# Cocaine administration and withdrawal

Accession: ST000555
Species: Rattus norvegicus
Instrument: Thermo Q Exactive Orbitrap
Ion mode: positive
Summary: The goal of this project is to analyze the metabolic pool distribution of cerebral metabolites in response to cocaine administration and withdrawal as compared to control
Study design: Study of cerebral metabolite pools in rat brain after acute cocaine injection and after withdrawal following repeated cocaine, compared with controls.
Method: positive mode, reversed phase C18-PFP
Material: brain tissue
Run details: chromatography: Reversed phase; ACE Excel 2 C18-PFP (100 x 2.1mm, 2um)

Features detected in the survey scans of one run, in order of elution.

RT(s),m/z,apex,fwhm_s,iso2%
170,821.6,3.4e4,2,-
170,896.9,1.2e5,2,-
170,605.3,8.2e4,3,-
170,524.0,7.6e4,2,-
170,699.2,7.5e4,4,-
170,165.3,6.6e4,8,-
170,550.9,6.4e4,3,-
170,454.4,6.1e4,3,-
170,522.0,5.9e4,3,-
170,561.3,5.6e4,2,-
170,614.9,5.5e4,4,-
170,212.2,4.9e4,8,-
170,733.2,4.5e4,5,-
170,648.7,3.5e4,8,-
171,672.8,1.5e5,3,-
171,673.5,8.5e4,4,-
171,873.8,7.8e4,3,-
171,813.1,7.8e4,3,-
171,605.9,7.2e4,2,-
171,767.9,5.5e4,3,-
171,950.1,4.7e4,4,-
171,868.1,4.1e4,5,-
171,486.4,3.9e4,4,-
171,315.3,3.6e4,2,-
171,618.9,3.3e4,5,-
171,686.5,3.0e4,4,-
171,715.6,2.9e4,2,-
171,190.1,1.0e5,2,-
171,661.0,9.1e4,2,-
171,509.3,8.8e4,2,-
171,698.0,8.3e4,2,-
171,852.4,6.1e4,2,-
171,971.5,4.3e4,3,-
171,762.6,3.4e4,3,-
171,625.0,3.3e4,3,-
171,638.9,3.1e4,6,-
171,881.2,3.1e4,3,-
171,682.4,1.3e5,2,-
171,846.8,1.2e5,4,-
171,339.2,1.1e5,2,-
171,636.4,4.9e4,6,-
171,488.3,4.7e4,2,-
171,588.6,4.1e4,4,-
171,333.2,3.6e4,2,-
171,276.2,3.2e4,3,-
171,334.2,3.0e4,2,-
171,880.6,3.0e4,4,-
172,574.7,1.1e5,2,-
172,853.0,6.4e4,3,-
172,769.9,5.4e4,2,-
172,806.1,5.0e4,2,-
172,205.1,4.3e4,12,-
172,738.1,3.3e4,4,-
172,574.0,1.3e5,3,-
172,717.5,1.1e5,3,-
172,399.2,8.8e4,2,-
172,890.3,8.8e4,3,-
172,271.2,6.7e4,2,-
172,476.0,6.4e4,2,-
172,700.3,5.4e4,4,-
172,878.9,4.9e4,4,-
172,615.2,4.9e4,6,-
172,774.9,4.4e4,2,-
172,484.8,4.1e4,4,-
172,639.7,3.1e4,4,-
172,447.1,3.1e4,3,-
173,829.3,5.9e4,5,-
173,791.0,5.4e4,2,-
173,981.9,5.1e4,1,-
173,622.5,4.3e4,2,-
173,82.9,3.3e4,19,-
173,829.8,8.2e4,2,-
173,634.2,6.9e4,3,-
173,809.4,6.8e4,6,-
173,638.1,4.4e4,6,-
173,616.1,4.4e4,2,-
173,914.4,3.7e4,3,-
173,650.7,3.7e4,6,-
173,802.2,3.2e4,7,-
173,917.7,3.2e4,4,-
173,760.4,9.3e4,2,-
173,314.2,7.8e4,2,-
173,632.1,7.5e4,3,-
173,456.7,6.6e4,2,-
173,668.0,6.5e4,3,-
173,606.4,6.1e4,3,-
173,201.1,5.9e4,3,-
173,797.3,5.7e4,2,-
173,152.2,5.5e4,3,-
173,195.1,5.1e4,6,-
173,685.6,5.1e4,2,-
173,473.6,5.0e4,5,-
173,519.2,4.8e4,2,-
173,600.0,4.7e4,2,-
173,835.5,4.6e4,4,-
173,518.3,4.5e4,2,-
173,758.1,3.8e4,2,-
173,659.4,3.3e4,5,-
173,478.9,3.2e4,3,-
173,608.8,3.2e4,3,-
173,802.0,3.1e4,2,-
173,721.3,3.0e4,5,-
173,537.4,3.0e4,4,-
174,670.1,1.1e5,2,-
174,646.8,9.1e4,2,-
174,608.2,8.8e4,2,-
174,687.7,4.6e4,7,-
174,804.1,4.2e4,6,-
174,602.0,3.6e4,4,-
174,241.2,3.3e4,3,-
174,847.4,3.1e4,4,-
174,445.2,1.1e5,2,-
174,661.7,8.7e4,2,-
174,529.1,7.9e4,2,-
174,500.6,7.7e4,3,-
174,678.1,5.3e4,4,-
174,618.3,5.0e4,6,-
174,838.1,3.3e4,6,-
174,95.0,3.3e4,4,-
174,534.8,3.2e4,4,-
174,720.5,3.1e4,3,-
174,916.7,3.0e4,4,-
175,669.7,1.3e5,3,-
175,667.4,1.1e5,3,-
175,666.5,9.9e4,2,-
175,645.2,7.4e4,3,-
175,695.4,6.0e4,4,-
175,596.7,5.4e4,3,-
175,678.5,5.2e4,4,-
175,716.6,4.6e4,3,-
175,947.1,4.1e4,3,-
175,981.4,3.6e4,4,-
175,679.7,1.1e5,2,-
175,822.6,1.0e5,5,-
175,823.7,1.0e5,2,-
175,617.6,9.5e4,3,-
175,694.4,7.0e4,3,-
175,798.3,6.6e4,2,-
175,842.0,6.5e4,4,-
175,768.4,4.8e4,2,-
175,658.2,4.5e4,6,-
175,929.0,4.2e4,6,-
175,974.3,4.2e4,4,-
175,858.8,4.0e4,8,-
175,985.4,3.9e4,4,-
175,784.6,3.3e4,8,-
175,831.6,1.3e5,3,-
175,373.1,1.2e5,4,-
175,817.6,9.9e4,8,-
175,617.1,9.6e4,4,-
175,656.7,9.2e4,2,-
175,665.5,8.2e4,4,-
175,936.6,7.6e4,4,-
175,677.1,7.4e4,3,-
175,901.8,6.6e4,7,-
175,493.9,6.5e4,2,-
175,833.9,6.3e4,2,-
175,859.3,5.0e4,5,-
175,663.7,4.5e4,2,-
175,643.0,4.3e4,4,-
175,567.0,4.2e4,3,-
175,659.9,3.9e4,8,-
175,849.8,3.9e4,3,-
175,543.0,3.1e4,3,-
176,892.6,8.1e4,1,-
176,682.6,7.0e4,2,-
176,750.7,6.7e4,2,-
176,708.3,6.5e4,3,-
176,999.3,6.3e4,4,-
176,936.1,5.2e4,6,-
176,689.2,5.1e4,2,-
176,809.9,5.0e4,7,-
176,631.4,5.0e4,4,-
176,935.4,4.7e4,2,-
176,658.9,4.5e4,5,-
176,776.0,4.2e4,2,-
176,884.9,3.8e4,4,-
176,959.4,3.4e4,4,-
176,757.2,3.3e4,4,-
176,889.6,3.2e4,3,-
176,867.0,3.1e4,10,-
176,820.7,1.2e5,2,-
176,893.4,7.8e4,4,-
176,748.0,7.8e4,3,-
176,973.8,6.5e4,5,-
176,954.6,6.1e4,2,-
176,486.2,5.6e4,1,-
176,487.4,5.1e4,4,-
176,715.8,5.1e4,3,-
176,736.5,4.8e4,5,-
176,971.2,4.1e4,2,-
176,644.6,4.1e4,3,-
176,752.2,3.7e4,2,-
176,772.1,3.5e4,8,-
176,835.9,3.4e4,3,-
176,304.0,3.0e4,2,-
177,486.7,1.3e5,2,-
177,490.7,1.2e5,2,-
177,996.8,8.3e4,2,-
177,727.1,8.2e4,4,-
177,734.2,6.1e4,3,-
177,490.0,5.6e4,2,-
177,690.7,5.4e4,4,-
177,956.9,4.7e4,2,-
177,681.1,4.6e4,19,-
177,874.9,4.1e4,2,-
177,529.5,4.0e4,4,-
177,908.5,4.0e4,3,-
177,907.7,3.9e4,5,-
177,412.9,3.9e4,2,-
177,276.7,3.5e4,2,-
177,858.0,3.4e4,8,-
177,934.0,3.4e4,4,-
177,438.9,1.2e5,2,-
177,198.2,1.1e5,3,-
177,866.1,1.1e5,3,-
177,882.7,1.0e5,3,-
177,439.9,1.0e5,2,-
177,749.0,9.7e4,2,-
177,705.7,8.5e4,3,-
177,707.1,7.1e4,2,-
177,879.5,6.7e4,2,-
177,919.8,6.2e4,1,-
177,995.5,4.7e4,1,-
177,761.2,4.1e4,7,-
177,913.8,3.9e4,4,-
177,945.6,3.7e4,3,-
177,788.1,3.3e4,3,-
177,960.1,3.3e4,5,-
177,770.7,3.1e4,4,-
177,972.2,1.3e5,3,-
177,923.9,1.3e5,3,-
177,752.8,1.1e5,2,-
177,883.1,1.0e5,3,-
177,863.2,1.0e5,3,-
177,739.7,9.0e4,4,-
177,843.3,8.3e4,4,-
177,938.3,7.0e4,3,-
177,784.1,6.8e4,3,-
177,213.1,6.5e4,2,-
177,760.7,5.9e4,2,-
177,862.0,5.6e4,1,-
177,918.5,5.5e4,6,-
177,836.9,5.0e4,2,-
177,738.4,4.8e4,5,-
177,848.9,4.7e4,3,-
177,724.8,4.4e4,2,-
177,236.1,3.3e4,3,-
177,963.7,3.2e4,4,-
177,942.6,3.1e4,2,-
177,887.2,3.0e4,3,-
177,937.5,3.0e4,3,-
178,734.9,1.4e5,2,-
178,195.3,1.2e5,2,-
178,705.1,1.1e5,4,-
178,740.1,1.1e5,3,-
178,588.2,1.0e5,4,-
178,713.0,8.0e4,2,-
178,783.6,6.4e4,4,-
178,730.8,5.8e4,2,-
178,660.8,5.5e4,2,-
178,943.5,4.3e4,2,-
178,977.5,3.9e4,7,-
178,415.3,3.8e4,3,-
178,587.3,3.7e4,4,-
178,994.4,3.6e4,3,-
178,714.7,3.6e4,6,-
178,763.4,3.5e4,7,-
178,754.9,3.4e4,2,-
178,890.9,3.3e4,3,-
178,502.2,3.3e4,2,-
178,506.4,3.2e4,2,-
178,897.7,3.1e4,7,-
178,759.7,3.1e4,3,-
178,95.6,1.4e5,10,-
178,142.1,1.1e5,2,-
178,588.0,1.0e5,3,-
178,663.6,1.0e5,2,-
178,918.2,9.4e4,4,-
178,746.2,6.4e4,5,-
178,615.9,6.2e4,2,-
178,645.2,5.7e4,3,-
178,710.9,5.5e4,4,-
178,613.9,5.2e4,4,-
178,671.8,5.0e4,3,-
178,718.4,5.0e4,3,-
178,814.7,4.9e4,6,-
178,641.0,4.4e4,4,-
178,947.4,4.2e4,4,-
178,953.4,4.0e4,1,-
179,845.8,8.9e4,3,-
179,816.4,7.7e4,4,-
179,812.2,7.0e4,4,-
179,602.4,6.3e4,3,-
179,683.9,6.0e4,2,-
179,250.0,5.5e4,2,-
179,687.2,5.4e4,2,-
179,809.0,4.5e4,3,-
179,830.9,4.3e4,2,-
179,745.5,3.4e4,5,-
179,656.9,8.8e4,2,-
179,814.2,8.7e4,4,-
179,233.2,6.5e4,2,-
179,817.0,5.7e4,4,-
179,185.1,5.2e4,4,-
179,623.5,3.3e4,4,-
179,667.7,3.0e4,5,-
179,511.1,9.8e4,2,-
179,851.2,7.3e4,6,-
179,869.3,6.4e4,2,-
179,653.7,6.0e4,4,-
179,758.0,5.7e4,4,-
179,590.8,5.3e4,2,-
179,693.5,5.2e4,4,-
179,556.9,4.9e4,2,-
179,686.2,4.7e4,4,-
179,721.6,4.2e4,3,-
179,143.2,3.4e4,13,-
179,607.7,3.3e4,4,-
179,650.7,3.3e4,5,-
179,652.4,3.3e4,3,-
179,875.4,3.0e4,2,-
180,632.7,1.2e5,2,-
180,722.4,1.1e5,2,-
180,724.6,9.5e4,3,-
180,850.7,8.1e4,3,-
180,758.6,5.6e4,5,-
180,698.4,5.2e4,5,-
180,579.7,4.7e4,3,-
180,654.8,4.2e4,2,-
180,732.7,4.2e4,5,-
180,720.2,4.0e4,4,-
180,580.5,3.8e4,4,-
180,682.2,1.5e5,2,-
180,696.0,9.4e4,3,-
180,723.4,8.9e4,3,-
180,684.9,5.8e4,4,-
180,717.5,4.7e4,2,-
180,689.6,4.6e4,4,-
180,790.7,3.9e4,4,-
180,692.2,3.8e4,5,-
180,894.9,3.8e4,4,-
180,927.6,3.7e4,4,-
180,606.7,3.7e4,4,-
181,747.2,6.0e4,3,-
181,594.3,4.6e4,5,-
181,716.2,4.6e4,3,-
181,262.1,4.5e4,2,-
181,469.1,4.4e4,4,-
181,352.3,4.2e4,2,-
181,970.4,3.2e4,2,-
181,607.2,5.6e4,4,-
181,789.4,5.5e4,5,-
181,597.8,4.9e4,2,-
181,841.6,4.8e4,3,-
181,657.2,4.2e4,3,-
181,801.1,4.1e4,4,-
181,633.2,4.0e4,2,-
181,280.2,7.9e4,2,-
181,279.2,7.0e4,2,-
181,841.1,7.0e4,4,-
181,788.6,6.8e4,2,-
181,812.6,5.0e4,7,-
181,210.0,5.0e4,24,-
181,612.1,4.8e4,5,-
181,803.6,4.7e4,3,-
181,768.7,4.6e4,2,-
181,635.2,4.1e4,8,-
181,627.0,4.0e4,4,-
181,248.3,3.9e4,2,-
181,716.6,3.6e4,2,-
181,699.6,3.5e4,6,-
181,278.5,3.0e4,2,-
182,216.1,1.0e5,2,-
182,731.0,9.0e4,3,-
182,782.2,4.0e4,7,-
182,611.3,3.8e4,3,-
182,571.4,3.5e4,6,-
182,574.3,3.1e4,3,-
182,680.3,6.0e4,5,-
182,628.0,4.9e4,4,-
182,348.3,3.6e4,3,-
182,838.9,3.5e4,4,-
183,958.6,1.2e5,3,-
183,793.4,1.1e5,4,-
183,346.3,9.7e4,2,-
183,811.2,9.1e4,4,-
183,347.3,7.3e4,2,-
183,807.5,7.3e4,3,-
183,806.7,6.4e4,4,-
183,572.1,5.3e4,2,-
183,826.7,3.4e4,2,-
183,566.8,3.2e4,2,-
183,349.3,3.0e4,4,-
183,756.1,1.2e5,4,-
183,614.2,1.1e5,3,-
183,760.1,1.1e5,2,-
183,897.4,1.0e5,3,-
183,608.5,8.0e4,5,-
183,765.1,6.8e4,9,-
